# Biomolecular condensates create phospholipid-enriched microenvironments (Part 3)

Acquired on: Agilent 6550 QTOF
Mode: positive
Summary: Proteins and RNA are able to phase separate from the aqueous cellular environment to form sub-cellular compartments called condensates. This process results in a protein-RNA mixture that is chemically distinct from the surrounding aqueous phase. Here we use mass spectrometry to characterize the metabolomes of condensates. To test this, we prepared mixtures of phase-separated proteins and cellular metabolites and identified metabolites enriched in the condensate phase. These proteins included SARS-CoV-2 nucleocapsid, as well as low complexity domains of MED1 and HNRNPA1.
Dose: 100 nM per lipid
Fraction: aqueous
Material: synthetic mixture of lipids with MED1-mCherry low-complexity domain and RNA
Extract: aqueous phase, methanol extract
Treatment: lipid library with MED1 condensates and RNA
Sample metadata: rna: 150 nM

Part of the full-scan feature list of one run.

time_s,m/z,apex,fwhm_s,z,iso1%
530,421.335,6.7e3,33,-,-
530,298.203,6.1e3,33,-,-
530,291.195,5.9e3,22,-,-
530,250.223,5.6e3,19,-,-
530,292.226,5.5e3,29,-,-
531,97.075,8.8e3,35,-,-
531,170.118,8.5e3,41,-,-
531,612.093,7.7e3,8,-,-
531,256.127,6.6e3,29,-,-
531,244.192,6.1e3,30,-,-
531,228.201,5.8e3,30,-,-
531,344.283,5.6e3,28,-,-
532,148.061,3.7e4,21,-,-
532,200.129,1.1e4,47,-,-
532,426.288,1.0e4,43,-,-
532,95.085,8.6e3,31,-,-
532,202.180,6.6e3,8,-,-
532,137.096,6.3e3,32,-,-
532,73.075,5.6e3,21,-,-
533,341.274,1.0e4,44,-,-
533,212.022,8.1e3,10,-,-
533,634.077,7.6e3,7,-,-
533,183.138,5.4e3,29,-,-
534,426.213,3.0e4,13,1,26
534,370.254,1.6e4,66,-,-
534,287.229,1.3e4,47,-,-
534,145.097,1.1e4,23,-,-
534,444.224,1.1e4,13,-,-
534,172.098,6.6e3,32,-,-
534,363.362,6.4e3,25,-,-
534,458.240,6.1e3,7,-,-
534,358.296,5.3e3,23,-,-
534,231.167,5.0e3,7,-,-
535,410.219,2.2e4,15,-,-
535,215.067,2.2e4,9,-,-
535,323.185,1.6e4,79,-,-
535,313.273,1.5e4,74,-,-
535,205.159,1.2e4,60,-,-
535,922.010,1.0e4,47,-,-
535,279.192,8.4e3,21,-,-
535,185.118,7.6e3,35,-,-
535,281.209,5.9e3,27,-,-
535,280.257,5.2e3,23,-,-
535,356.318,4.8e3,6,-,-
536,279.160,2.8e4,109,-,-
536,313.195,1.7e4,71,-,-
536,249.185,1.1e4,50,-,-
536,252.126,8.7e3,41,-,-
536,208.134,7.4e3,25,-,-
536,298.278,5.7e3,25,-,-
536,42.032,5.6e3,10,-,-
536,61.040,5.0e3,16,-,-
536,468.967,4.7e3,4,-,-
537,224.129,3.4e4,55,-,-
537,313.238,1.6e4,78,-,-
537,285.241,1.5e4,74,-,-
537,285.208,1.5e4,76,-,-
537,259.198,1.1e4,44,-,-
537,273.219,7.0e3,7,-,-
537,330.260,6.6e3,9,-,-
537,252.164,6.2e3,13,-,-
537,230.065,6.0e3,8,-,-
537,214.087,5.8e3,30,-,-
537,396.243,5.1e3,7,-,-
537,385.334,4.9e3,24,-,-
538,114.066,1.9e4,15,-,-
538,299.225,1.3e4,63,-,-
538,238.180,8.0e3,24,-,-
538,339.229,7.7e3,36,-,-
538,289.144,7.0e3,17,-,-
538,813.575,6.7e3,9,2,80
538,327.079,6.5e3,31,-,-
538,258.208,6.3e3,31,-,-
538,214.121,6.1e3,25,-,-
538,194.154,5.8e3,23,-,-
538,268.162,5.5e3,19,-,-
538,227.066,5.5e3,7,-,-
538,308.221,5.2e3,18,-,-
539,412.235,7.9e3,9,-,-
539,201.113,5.7e3,21,-,-
539,367.094,5.2e3,9,-,-
539,100.075,5.0e3,12,-,-
539,247.170,4.2e3,9,-,-
540,149.022,3.1e4,120,-,-
540,120.065,2.7e4,11,-,-
540,376.211,1.1e4,29,-,-
540,104.070,1.0e4,18,-,-
540,227.128,8.1e3,31,-,-
540,316.254,6.1e3,15,-,-
540,217.104,5.3e3,13,-,-
540,137.061,4.7e3,16,-,-
540,318.222,4.5e3,8,-,-
540,290.252,4.4e3,10,-,-
541,122.095,2.7e4,98,-,-
541,740.464,1.7e4,17,1,37
541,276.192,1.4e4,32,-,-
541,307.200,1.3e4,82,-,-
541,335.147,1.3e4,17,-,-
541,215.128,1.2e4,48,-,-
541,133.069,1.2e4,31,-,-
541,348.187,1.2e4,43,-,-
541,376.994,1.1e4,8,-,-
541,269.175,1.0e4,45,-,-
541,251.130,8.7e3,37,-,-
541,711.014,8.4e3,6,-,-
541,713.013,8.2e3,7,-,-
541,355.320,7.7e3,39,-,-
541,214.184,6.4e3,15,-,-
541,207.135,6.3e3,7,-,-
541,459.270,6.2e3,21,-,-
541,337.235,6.1e3,30,-,-
541,474.961,5.3e3,6,-,-
541,272.190,5.1e3,14,-,-
541,316.181,4.6e3,10,-,-
542,154.086,2.2e4,89,-,-
542,364.099,2.1e4,8,-,-
542,208.170,2.1e4,35,-,-
542,309.205,1.6e4,72,-,-
542,334.173,1.4e4,42,-,-
542,229.179,8.9e3,43,-,-
542,666.604,8.9e3,13,-,-
542,709.017,8.5e3,15,-,-
542,329.272,8.0e3,33,-,-
542,264.240,7.4e3,18,-,-
542,289.138,7.3e3,10,-,-
542,166.089,6.9e3,16,-,-
542,265.143,6.7e3,15,-,-
542,647.102,6.6e3,5,-,-
542,300.256,6.5e3,26,-,-
542,692.619,6.3e3,8,-,-
542,489.133,6.2e3,19,-,-
542,218.138,6.1e3,30,-,-
542,414.282,5.3e3,18,-,-
542,207.173,5.0e3,23,-,-
542,193.123,4.9e3,8,-,-
542,276.267,4.6e3,19,-,-
543,219.100,2.9e4,52,-,-
543,289.115,1.5e4,10,-,-
543,343.226,1.1e4,21,-,-
543,239.125,1.1e4,13,-,-
543,355.290,9.9e3,31,-,-
543,194.116,8.2e3,36,-,-
543,296.202,7.8e3,31,-,-
543,279.195,7.5e3,28,-,-
543,301.143,7.2e3,29,-,-
543,399.250,6.9e3,24,-,-
543,179.109,5.8e3,26,-,-
543,355.240,5.7e3,5,-,-
543,341.241,5.7e3,17,-,-
543,330.254,5.7e3,8,-,-
543,274.197,5.3e3,12,-,-
543,380.131,5.2e3,5,-,-
543,347.330,4.9e3,9,-,-
544,253.044,2.2e4,7,-,-
544,195.137,1.2e4,16,-,-
544,379.251,7.2e3,16,-,-
544,270.212,5.2e3,7,-,-
544,386.328,4.7e3,10,-,-
544,235.059,1.6e4,14,-,-
544,188.075,1.0e4,39,-,-
544,357.271,8.5e3,29,-,-
544,407.190,7.3e3,7,-,-
544,111.053,7.2e3,33,-,-
544,286.239,7.1e3,24,-,-
544,178.107,6.9e3,8,-,-
544,221.189,6.9e3,34,-,-
544,119.054,4.9e3,4,-,-
544,127.076,4.7e3,9,-,-
546,402.235,1.9e4,10,1,23
546,257.171,1.4e4,9,-,-
546,372.247,9.0e3,11,-,-
546,346.333,8.6e3,13,-,-
546,383.324,7.6e3,23,-,-
546,707.018,7.4e3,7,-,-
546,210.155,7.3e3,20,-,-
546,230.142,6.1e3,29,-,-
546,427.375,6.0e3,12,-,-
546,336.331,6.0e3,11,-,-
546,242.218,5.7e3,24,-,-
546,703.022,1.5e4,12,1,48
546,330.259,6.5e3,13,-,-
548,255.123,2.8e4,80,-,-
548,111.044,7.7e3,21,-,-
548,427.284,6.2e3,28,-,-
548,125.071,2.3e4,21,-,-
548,258.242,8.1e3,11,-,-
548,367.225,7.5e3,31,-,-
548,141.091,6.9e3,35,-,-
548,152.108,6.2e3,11,-,-
548,796.991,5.6e3,10,-,-
548,201.111,5.3e3,11,-,-
548,411.355,4.9e3,12,-,-
548,204.119,4.6e3,6,-,-
549,674.463,2.5e4,70,1,51
549,641.108,1.2e4,14,-,-
549,369.306,8.1e3,37,-,-
549,358.223,8.0e3,20,-,-
549,794.996,7.0e3,10,-,-
549,245.182,6.8e3,16,-,-
549,523.024,5.7e3,7,-,-
